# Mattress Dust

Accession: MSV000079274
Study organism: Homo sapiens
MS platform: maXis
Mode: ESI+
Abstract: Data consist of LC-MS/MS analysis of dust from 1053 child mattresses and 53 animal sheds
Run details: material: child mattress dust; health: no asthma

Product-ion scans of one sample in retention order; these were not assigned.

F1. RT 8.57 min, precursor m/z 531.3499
142.940;2
255.232;4
411.308;5
531.350;100

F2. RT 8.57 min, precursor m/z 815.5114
815.513;100

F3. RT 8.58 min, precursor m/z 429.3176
309.277;39
310.309;100
311.311;22
429.319;51

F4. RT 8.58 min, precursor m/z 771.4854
771.485;100

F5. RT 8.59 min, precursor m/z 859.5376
531.253;14
532.262;5
859.538;100

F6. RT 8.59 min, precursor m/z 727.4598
727.459;100

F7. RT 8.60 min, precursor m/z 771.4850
771.486;100

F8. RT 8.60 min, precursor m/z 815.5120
487.228;3
815.513;100

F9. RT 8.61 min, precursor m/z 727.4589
641.352;2
727.459;100

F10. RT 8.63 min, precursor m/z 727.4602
642.368;1
727.460;100

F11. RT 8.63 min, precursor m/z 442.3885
309.279;100
310.282;19
323.294;5
442.389;11

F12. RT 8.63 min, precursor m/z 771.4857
771.486;100

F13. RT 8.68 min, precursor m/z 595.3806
171.062;1
199.095;1
331.178;1
469.242;1
509.272;3
517.373;1
595.381;100

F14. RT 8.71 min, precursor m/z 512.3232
133.082;7
429.321;9
430.328;5
509.334;14
509.816;4
512.324;100

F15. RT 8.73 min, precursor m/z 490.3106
365.146;4
383.154;6
401.166;6
419.179;17
437.185;6
487.802;5
488.362;6
490.309;100

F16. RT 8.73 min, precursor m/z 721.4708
247.204;3
721.469;100

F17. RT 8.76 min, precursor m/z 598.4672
125.094;2
215.128;95
216.130;14
217.131;2
309.278;100
310.282;25
311.282;3
517.371;65
518.374;21
519.374;4
595.382;27
596.384;22
598.467;34

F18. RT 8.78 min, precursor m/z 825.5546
825.554;100

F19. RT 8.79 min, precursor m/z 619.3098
133.082;2
177.110;3
446.284;3
499.360;7
617.421;5
619.309;100

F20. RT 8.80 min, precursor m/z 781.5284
311.293;1
430.387;3
431.392;1
781.528;100

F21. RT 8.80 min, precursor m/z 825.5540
825.554;100

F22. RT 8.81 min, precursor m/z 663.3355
133.083;3
311.292;2
543.387;4
544.395;2
562.400;2
661.449;3
663.336;100

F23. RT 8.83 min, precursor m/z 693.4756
133.083;1
283.260;1
371.162;1
693.476;100

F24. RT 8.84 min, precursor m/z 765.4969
565.322;3
765.496;100

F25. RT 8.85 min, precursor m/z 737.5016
371.156;1
737.502;100

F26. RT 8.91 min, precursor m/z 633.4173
433.241;10
434.241;2
633.417;100

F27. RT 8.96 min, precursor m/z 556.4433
109.104;7
133.085;17
177.111;8
199.132;77
200.134;8
227.160;5
283.261;100
284.265;23
297.279;5

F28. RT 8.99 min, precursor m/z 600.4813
133.085;5
135.116;4
215.123;8
241.141;5
243.159;100
244.161;15
283.262;89
284.265;21
285.265;5
598.460;4
600.483;29

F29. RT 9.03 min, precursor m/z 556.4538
109.101;3
173.117;3
199.133;80
200.136;10
283.263;100
284.266;20
285.268;3
311.294;2
556.456;29

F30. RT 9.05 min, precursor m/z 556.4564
109.102;3
199.133;90
200.136;10
283.263;100
284.266;20
311.294;2
556.457;26

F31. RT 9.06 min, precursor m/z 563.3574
133.085;3
144.075;4
166.090;4
561.397;52
563.357;100

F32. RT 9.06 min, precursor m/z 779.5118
283.261;5
299.061;4
579.335;7
779.511;100

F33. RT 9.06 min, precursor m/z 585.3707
177.114;3
199.132;8
201.112;80
202.114;6
215.126;9
283.263;9
309.279;6
311.294;100
312.297;17
585.371;38

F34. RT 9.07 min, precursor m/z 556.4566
109.101;3
199.132;79
200.135;11
283.262;100
284.266;19
285.271;3
556.457;16

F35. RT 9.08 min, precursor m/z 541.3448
133.086;2
144.078;2
177.113;4
283.259;3
333.189;3
538.834;3
541.345;100

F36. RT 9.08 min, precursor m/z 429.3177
283.265;2
309.282;3
311.293;24
312.299;4
324.326;4
325.323;4
337.311;2
429.318;100

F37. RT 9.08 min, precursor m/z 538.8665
133.085;100
144.075;66
177.111;82
221.138;38
289.163;41
333.189;39

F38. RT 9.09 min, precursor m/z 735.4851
283.264;2
535.311;4
536.305;2
735.486;100

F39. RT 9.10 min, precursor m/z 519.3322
133.088;4
144.077;3
166.088;3
177.111;4
333.190;2
377.216;3
385.255;2
474.179;2
516.321;2
516.825;2
517.370;26
519.333;100

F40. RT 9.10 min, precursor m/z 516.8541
133.085;97
144.078;53
166.089;42
177.111;70
188.104;29
221.141;29
289.160;38
333.188;100
377.214;31
